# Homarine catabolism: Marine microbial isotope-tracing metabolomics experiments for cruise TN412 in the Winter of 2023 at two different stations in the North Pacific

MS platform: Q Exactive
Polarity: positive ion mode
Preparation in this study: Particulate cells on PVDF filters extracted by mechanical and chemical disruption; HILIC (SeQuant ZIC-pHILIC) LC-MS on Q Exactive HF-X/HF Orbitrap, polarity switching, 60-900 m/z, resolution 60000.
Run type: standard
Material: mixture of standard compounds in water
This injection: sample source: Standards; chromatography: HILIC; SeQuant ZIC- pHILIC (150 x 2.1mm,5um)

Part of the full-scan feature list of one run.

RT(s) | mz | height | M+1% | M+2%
132 | 329.222 | 4.1e4 | - | -
132 | 85.065 | 3.1e4 | - | -
132 | 153.139 | 2.5e4 | - | -
133 | 225.074 | 3.1e4 | - | -
133 | 171.138 | 2.7e4 | - | -
134 | 106.066 | 3.8e4 | - | -
135 | 165.114 | 3.0e5 | - | -
135 | 154.098 | 2.9e5 | - | -
135 | 99.056 | 2.6e5 | - | -
135 | 220.119 | 2.5e5 | - | -
135 | 166.098 | 2.3e5 | - | -
135 | 126.066 | 2.2e5 | - | -
135 | 113.071 | 2.1e5 | - | -
135 | 108.056 | 2.1e5 | - | -
135 | 138.066 | 2.0e5 | - | -
135 | 128.082 | 1.9e5 | - | -
135 | 96.056 | 1.4e5 | - | -
135 | 127.087 | 1.3e5 | - | -
135 | 218.103 | 1.2e5 | - | -
135 | 99.092 | 1.0e5 | - | -
135 | 250.129 | 9.8e4 | - | -
135 | 73.011 | 9.1e4 | - | -
135 | 348.112 | 9.1e4 | - | -
135 | 368.013 | 9.0e4 | - | -
135 | 257.152 | 8.4e4 | - | -
135 | 230.140 | 7.2e4 | - | -
135 | 147.102 | 7.0e4 | - | -
135 | 203.092 | 6.8e4 | - | -
135 | 295.079 | 6.8e4 | - | -
135 | 93.045 | 6.8e4 | - | -
135 | 82.066 | 5.6e4 | - | -
135 | 228.123 | 5.4e4 | - | -
135 | 105.045 | 4.6e4 | - | -
135 | 84.081 | 3.7e4 | - | -
135 | 343.202 | 3.4e4 | - | -
136 | 290.124 | 2.9e5 | 12 | -
136 | 253.069 | 2.5e5 | - | -
136 | 214.973 | 2.4e5 | - | -
136 | 144.987 | 2.1e5 | - | -
136 | 213.076 | 1.7e5 | - | -
136 | 131.070 | 1.6e5 | - | -
136 | 338.948 | 1.5e5 | - | -
136 | 120.081 | 1.3e5 | - | -
136 | 208.097 | 1.1e5 | - | -
136 | 290.160 | 7.7e4 | - | -
136 | 166.086 | 4.2e4 | - | -
136 | 306.155 | 4.2e4 | - | -
136 | 159.059 | 3.3e4 | - | -
136 | 222.113 | 2.7e4 | - | -
137 | 162.113 | 3.0e5 | - | -
137 | 147.003 | 2.2e5 | - | -
137 | 103.087 | 2.2e5 | - | -
137 | 84.056 | 2.0e5 | - | -
137 | 87.056 | 1.9e5 | - | -
137 | 261.121 | 1.6e5 | - | -
137 | 102.067 | 1.4e5 | - | -
137 | 277.140 | 1.4e5 | - | -
137 | 89.072 | 1.3e5 | - | -
137 | 292.176 | 8.8e4 | - | -
137 | 219.086 | 8.7e4 | - | -
137 | 358.994 | 7.8e4 | - | -
137 | 147.065 | 7.6e4 | - | -
137 | 184.980 | 4.1e4 | - | -
137 | 72.045 | 3.4e4 | - | -
137 | 97.065 | 3.4e4 | - | -
138 | 288.108 | 3.1e5 | 11 | -
138 | 336.986 | 3.0e5 | - | -
138 | 101.024 | 2.9e5 | - | -
138 | 217.160 | 2.8e5 | - | -
138 | 100.076 | 2.7e5 | - | -
138 | 318.166 | 1.9e5 | - | -
138 | 175.179 | 1.9e5 | - | -
138 | 402.958 | 1.7e5 | - | -
138 | 316.139 | 1.7e5 | - | -
138 | 380.976 | 1.3e5 | - | -
138 | 238.069 | 1.2e5 | - | -
138 | 255.022 | 1.1e5 | - | -
138 | 261.177 | 1.1e5 | - | -
138 | 233.113 | 1.0e5 | - | -
138 | 258.134 | 1.0e5 | - | -
138 | 227.090 | 9.1e4 | - | -
138 | 260.150 | 7.6e4 | - | -
138 | 306.101 | 7.5e4 | - | -
138 | 230.248 | 6.5e4 | - | -
138 | 99.045 | 6.1e4 | - | -
138 | 230.103 | 4.7e4 | - | -
138 | 442.950 | 3.7e4 | - | -
139 | 142.086 | 2.1e5 | - | -
139 | 133.086 | 1.3e5 | - | -
139 | 217.042 | 1.1e5 | - | -
139 | 128.071 | 9.9e4 | - | -
139 | 339.004 | 8.2e4 | - | -
139 | 193.095 | 7.6e4 | - | -
139 | 216.095 | 4.2e4 | - | -
139 | 452.249 | 4.0e4 | - | -
139 | 315.301 | 3.9e4 | - | -
139 | 202.180 | 3.4e4 | - | -
140 | 132.102 | 8.3e4 | - | -
141 | 225.037 | 4.7e4 | - | -
141 | 402.016 | 3.0e4 | - | -
